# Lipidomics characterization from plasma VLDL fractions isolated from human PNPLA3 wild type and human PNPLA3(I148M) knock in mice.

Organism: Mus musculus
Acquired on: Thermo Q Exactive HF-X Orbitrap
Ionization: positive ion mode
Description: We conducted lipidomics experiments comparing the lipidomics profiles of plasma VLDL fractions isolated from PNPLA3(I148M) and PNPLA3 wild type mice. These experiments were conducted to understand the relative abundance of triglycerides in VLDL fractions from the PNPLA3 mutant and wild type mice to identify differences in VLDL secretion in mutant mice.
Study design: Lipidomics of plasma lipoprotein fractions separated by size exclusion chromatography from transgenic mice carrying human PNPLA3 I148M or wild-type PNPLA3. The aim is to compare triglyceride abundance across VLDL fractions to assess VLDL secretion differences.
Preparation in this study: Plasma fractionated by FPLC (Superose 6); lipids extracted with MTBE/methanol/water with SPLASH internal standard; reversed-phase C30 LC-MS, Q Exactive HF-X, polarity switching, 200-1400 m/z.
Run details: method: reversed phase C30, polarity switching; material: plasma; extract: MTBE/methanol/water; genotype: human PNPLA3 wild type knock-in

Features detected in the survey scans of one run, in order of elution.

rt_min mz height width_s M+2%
10.47 730.6529 9.5e4 59 -
10.51 313.1619 1.2e5 312 -
10.60 313.1980 1.6e5 278 -
10.63 332.3311 1.6e5 11 -
10.64 381.3404 9.7e4 85 -
10.64 242.1611 9.5e4 4 -
10.66 701.5619 9.7e4 8 -
10.69 240.1530 1.2e5 256 -
10.72 345.0474 9.8e4 53 -
10.82 725.6884 1.1e5 25 -
10.83 705.5912 3.7e5 33 -
10.86 700.6369 9.5e4 32 -
10.88 706.5944 1.8e5 29 -
10.88 874.5575 1.2e5 7 -
10.89 385.2926 9.8e4 12 -
10.97 663.6405 1.4e5 34 -
10.97 227.1006 1.2e5 290 -
10.98 517.2567 1.1e5 117 -
10.98 277.2020 1.0e5 133 -
11.02 242.1612 9.7e4 9 -
11.05 308.2432 1.3e5 213 -
11.07 700.2345 1.1e5 4 -
11.07 295.2130 1.0e5 20 -
11.07 771.6729 1.0e5 31 -
11.10 924.2706 1.6e5 6 77
11.10 457.2773 1.6e5 175 -
11.19 776.5734 1.1e5 75 -
11.19 671.6092 1.1e5 28 -
11.19 287.1827 1.1e5 98 -
11.20 256.1542 9.6e4 9 -
11.23 496.3850 1.0e5 120 -
11.28 249.1708 1.5e5 160 -
11.28 760.6679 1.2e5 176 -
11.28 265.0908 1.1e5 57 -
11.29 756.5547 2.0e5 17 -
11.29 414.2698 1.1e5 67 -
11.29 309.1673 1.0e5 235 -
11.31 225.1961 9.7e4 15 -
11.33 287.1466 1.1e5 217 -
11.33 229.1047 9.9e4 237 -
11.41 806.5703 1.8e5 13 -
11.41 248.1241 1.5e5 258 -
11.41 323.1826 1.2e5 312 -
11.41 226.0992 1.2e5 237 -
11.42 679.6351 1.0e5 45 -
11.44 256.1541 1.0e5 25 -
11.48 231.1202 1.3e5 322 -
11.48 238.1660 1.0e5 35 -
11.48 341.1572 9.7e4 9 -
11.50 328.2846 9.8e4 68 -
11.51 268.1021 9.6e4 71 -
11.54 266.1475 1.3e5 343 -
11.54 409.3718 1.1e5 19 -
11.54 378.3209 1.0e5 26 -
11.54 306.0312 9.7e4 18 -
11.56 780.5546 1.1e5 7 -
11.56 293.2088 1.0e5 25 -
11.57 249.1463 1.1e5 63 -
11.59 240.1899 9.7e4 46 -
11.60 228.1457 1.4e5 256 -
11.60 254.1693 1.1e5 21 -
11.62 296.1709 9.7e4 9 -
11.63 226.9515 2.4e5 346 -
11.65 209.1649 1.1e5 98 -
11.66 782.5698 2.6e5 12 -
11.66 540.5358 1.9e5 33 -
11.68 281.1221 1.5e5 235 -
11.68 248.1353 1.5e5 119 -
11.68 289.1621 1.4e5 264 -
11.69 338.2175 1.1e5 199 -
11.75 294.9389 1.3e5 126 -
11.75 293.1722 1.3e5 171 -
11.77 327.1776 1.3e5 266 -
11.78 346.3467 1.6e5 11 -
11.78 220.9346 1.3e5 326 -
11.78 266.1967 1.1e5 213 -
11.78 673.5296 1.0e5 36 -
11.78 340.3323 9.7e4 39 -
11.80 345.1884 1.2e5 89 -
11.80 313.1167 1.2e5 286 -
11.81 339.1392 1.5e5 171 -
11.82 258.1562 1.3e5 372 -
11.82 323.2190 1.2e5 292 -
11.82 335.2191 1.0e5 64 -
11.82 271.1879 9.7e4 138 -
11.85 245.1720 1.7e5 253 -
11.85 567.4921 1.2e5 103 -
11.90 476.3069 1.1e5 310 -
11.91 207.0853 1.4e5 261 -
11.93 640.5876 1.3e5 11 -
11.96 393.3394 1.7e5 9 -
11.96 257.1721 1.5e5 173 -
11.96 216.1457 1.1e5 261 -
11.96 226.0121 1.0e5 9 -
11.97 280.0967 9.6e4 38 -
11.99 756.5542 1.5e5 10 -
11.99 302.2337 1.1e5 86 -
11.99 225.1960 1.1e5 8 -
11.99 255.0750 1.0e5 96 -
11.99 270.1559 9.6e4 287 -
12.00 213.1096 2.6e5 376 -
12.00 309.1306 1.3e5 181 -
12.00 307.2490 1.1e5 176 -
12.00 281.1600 9.6e4 7 -
12.02 353.1932 1.1e5 22 -
12.02 207.1492 1.0e5 48 -
12.02 533.5409 1.0e5 40 -
12.03 317.1569 1.6e5 122 -
12.03 222.1348 1.1e5 233 -
12.03 333.1525 1.1e5 18 -
12.05 731.6873 3.3e5 21 -
12.05 295.2243 1.3e5 125 -
12.06 788.7137 1.1e5 7 -
12.06 550.5392 9.8e4 36 -
12.07 847.6047 1.5e5 5 -
12.07 405.1256 1.3e5 158 -
12.07 265.2023 1.2e5 164 -
12.07 546.2854 1.2e5 33 -
12.07 363.1541 1.0e5 9 -
12.07 219.0859 9.9e4 50 -
12.07 414.2697 9.9e4 4 -
12.07 776.6983 9.7e4 9 -
12.09 385.2926 1.2e5 80 -
12.09 240.1706 1.1e5 36 -
12.10 800.7253 2.4e5 31 -
12.10 224.7909 1.4e5 31 -
12.10 685.5690 1.2e5 8 -
12.10 295.2492 9.8e4 144 -
12.12 758.6777 2.6e5 25 -
12.12 290.2338 1.6e5 211 -
12.12 685.6942 1.6e5 16 -
12.12 756.6808 1.6e5 29 -
12.12 226.1299 1.4e5 207 -
12.12 260.1354 1.3e5 263 -
12.12 432.2382 1.0e5 32 -
12.12 816.7184 1.0e5 7 -
12.13 508.5818 3.0e5 7 -
12.13 297.1220 1.7e5 194 -
12.13 356.2853 1.2e5 117 -
12.13 381.3404 1.2e5 27 -
12.13 225.1961 1.1e5 8 -
12.15 232.1545 1.5e5 282 -
12.15 542.4268 1.4e5 143 -
12.18 730.6808 4.7e5 16 -
12.18 257.1607 1.5e5 273 -
12.18 255.1451 1.2e5 118 -
12.18 294.2277 1.2e5 316 -
12.18 512.3012 1.1e5 166 -
12.18 204.1240 1.0e5 112 -
12.18 228.1458 1.0e5 6 -
12.18 235.1915 9.8e4 4 -
12.18 309.1672 9.7e4 8 -
12.19 706.5939 1.9e5 20 -
12.19 647.6455 1.8e5 20 -
12.19 204.1595 1.6e5 244 -
12.19 204.1174 1.4e5 65 -
12.19 496.3851 1.1e5 18 -
12.19 246.1208 1.0e5 13 -
12.19 269.2107 9.6e4 9 -
12.22 215.1254 4.1e5 425 -
12.22 425.3664 2.0e5 115 -
12.22 799.7231 1.4e5 17 -
12.22 547.4000 1.4e5 3 -
12.22 231.1350 1.2e5 274 -
12.22 776.5738 1.1e5 12 -
12.24 207.0853 1.7e5 17 -
12.25 700.6361 3.0e5 22 -
12.25 287.1466 1.3e5 5 -
12.25 725.7255 1.2e5 16 -
12.25 338.2175 1.1e5 14 -
12.26 724.7055 1.3e5 14 -
12.28 744.7001 4.1e5 21 -
12.28 705.5901 3.6e5 34 -
12.28 288.9219 2.9e5 286 -
12.28 329.1933 2.0e5 192 -
12.28 787.7099 1.9e5 29 -
12.28 210.1603 1.7e5 116 -
12.28 220.9346 1.5e5 18 -
12.29 269.0646 4.5e5 12 -
12.29 755.5566 4.3e5 6 -
12.29 409.3126 3.7e5 13 -
12.29 406.3292 3.4e5 24 -
12.29 546.4885 3.0e5 9 -
12.29 556.5303 2.8e5 14 -
12.29 279.1063 2.7e5 13 -
12.29 828.5514 2.3e5 10 -
12.29 663.6401 1.8e5 28 -
12.29 381.2975 1.8e5 5 -
12.29 839.7926 1.7e5 23 -
12.29 437.1933 1.3e5 5 -
12.29 776.6977 1.1e5 4 -
12.29 266.2226 1.0e5 9 -
12.29 293.1971 1.0e5 11 -
12.31 681.5788 4.6e5 8 -
12.31 283.0802 3.9e5 14 -
12.31 684.6125 2.8e5 29 -
12.31 223.1184 2.1e5 294 -
12.31 268.1022 1.9e5 12 -
12.31 337.1600 1.5e5 12 -
12.31 231.1199 1.4e5 14 -
